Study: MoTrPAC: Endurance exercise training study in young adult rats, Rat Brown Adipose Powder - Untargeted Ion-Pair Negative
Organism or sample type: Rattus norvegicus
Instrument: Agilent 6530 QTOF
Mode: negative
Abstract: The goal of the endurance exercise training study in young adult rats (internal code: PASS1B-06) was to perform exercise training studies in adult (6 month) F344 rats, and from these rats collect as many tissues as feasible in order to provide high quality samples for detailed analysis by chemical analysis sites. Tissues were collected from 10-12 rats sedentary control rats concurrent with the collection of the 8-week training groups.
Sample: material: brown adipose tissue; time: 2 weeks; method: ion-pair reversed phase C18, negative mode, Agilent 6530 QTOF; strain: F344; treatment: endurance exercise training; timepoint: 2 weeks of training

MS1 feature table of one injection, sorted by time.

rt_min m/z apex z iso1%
13.44 648.037 3.5e3 - -
13.44 632.028 3.3e3 - -
13.44 608.034 3.2e3 - -
13.44 594.033 3.2e3 - -
13.44 624.040 3.2e3 - -
13.44 449.005 2.7e3 - -
13.44 881.053 2.5e3 - -
13.45 633.034 6.4e3 - -
13.45 651.033 6.0e3 1 52
13.45 565.024 5.9e3 - -
13.45 677.036 5.7e3 1 61
13.45 661.030 5.3e3 - -
13.45 687.032 5.0e3 - -
13.45 655.032 4.9e3 - -
13.45 458.240 4.7e3 - -
13.45 735.042 4.5e3 - -
13.45 623.031 4.4e3 - -
13.45 805.048 4.4e3 - -
13.45 767.046 4.2e3 - -
13.45 799.050 4.1e3 - -
13.45 684.240 3.8e3 - -
13.45 528.065 3.7e3 - -
13.45 817.054 3.6e3 - -
13.45 815.049 3.5e3 - -
13.45 463.005 3.3e3 - -
13.45 680.040 3.1e3 - -
13.45 658.042 3.0e3 - -
13.45 812.049 2.8e3 - -
13.45 855.052 2.7e3 - -
13.47 599.261 8.8e3 - -
13.47 892.211 8.3e3 1 36
13.47 683.035 6.5e3 - -
13.47 709.036 6.0e3 - -
13.47 629.033 5.5e3 - -
13.47 605.018 5.3e3 - -
13.47 773.043 5.1e3 - -
13.47 753.043 5.1e3 1 43
13.47 699.038 4.8e3 - -
13.47 685.042 4.8e3 - -
13.47 705.035 4.7e3 - -
13.47 555.353 4.6e3 - -
13.47 646.034 4.3e3 - -
13.47 515.014 4.2e3 1 46
13.47 789.045 4.2e3 - -
13.47 785.047 4.0e3 - -
13.47 630.034 3.9e3 - -
13.47 819.053 3.5e3 - -
13.47 501.010 3.5e3 - -
13.47 708.042 3.5e3 - -
13.47 914.194 3.3e3 - -
13.47 831.054 3.3e3 1 61
13.47 682.031 3.2e3 - -
13.47 841.052 3.1e3 - -
13.47 418.996 2.8e3 - -
13.47 849.056 2.8e3 - -
13.47 718.050 2.7e3 - -
13.47 859.057 2.6e3 1 53
13.47 854.192 2.6e3 - -
13.47 604.029 2.5e3 - -
13.47 877.054 2.4e3 - -
13.47 368.994 2.4e3 - -
13.47 939.170 2.3e3 - -
13.49 697.037 6.1e3 - -
13.49 665.036 5.7e3 1 52
13.49 647.033 5.7e3 - -
13.49 713.033 5.5e3 - -
13.49 729.039 5.3e3 - -
13.49 759.039 5.3e3 - -
13.49 695.033 5.3e3 - -
13.49 573.019 4.3e3 1 54
13.49 795.044 3.6e3 1 51
13.49 664.034 3.4e3 - -
13.49 720.045 3.4e3 - -
13.49 698.048 3.3e3 - -
13.49 827.050 3.2e3 - -
13.49 853.051 3.0e3 - -
13.49 865.058 2.9e3 - -
13.49 670.039 2.9e3 - -
13.49 636.034 2.8e3 - -
13.49 638.032 2.8e3 - -
13.49 859.049 2.6e3 - -
13.49 857.053 2.6e3 - -
13.49 570.013 2.3e3 - -
13.50 316.921 8.6e3 - -
13.50 659.037 6.1e3 1 50
13.50 743.041 5.0e3 - -
13.50 689.039 4.7e3 - -
13.50 737.040 4.6e3 - -
13.50 757.046 4.5e3 - -
13.50 531.015 4.1e3 - -
13.50 823.049 3.8e3 - -
13.50 813.050 3.6e3 - -
13.50 626.033 3.5e3 - -
13.50 487.009 3.5e3 - -
13.50 521.013 3.5e3 1 36
13.50 750.051 3.2e3 - -
13.50 582.021 3.2e3 - -
13.50 475.005 3.0e3 - -
13.50 570.025 2.7e3 - -
13.50 461.016 2.2e3 - -
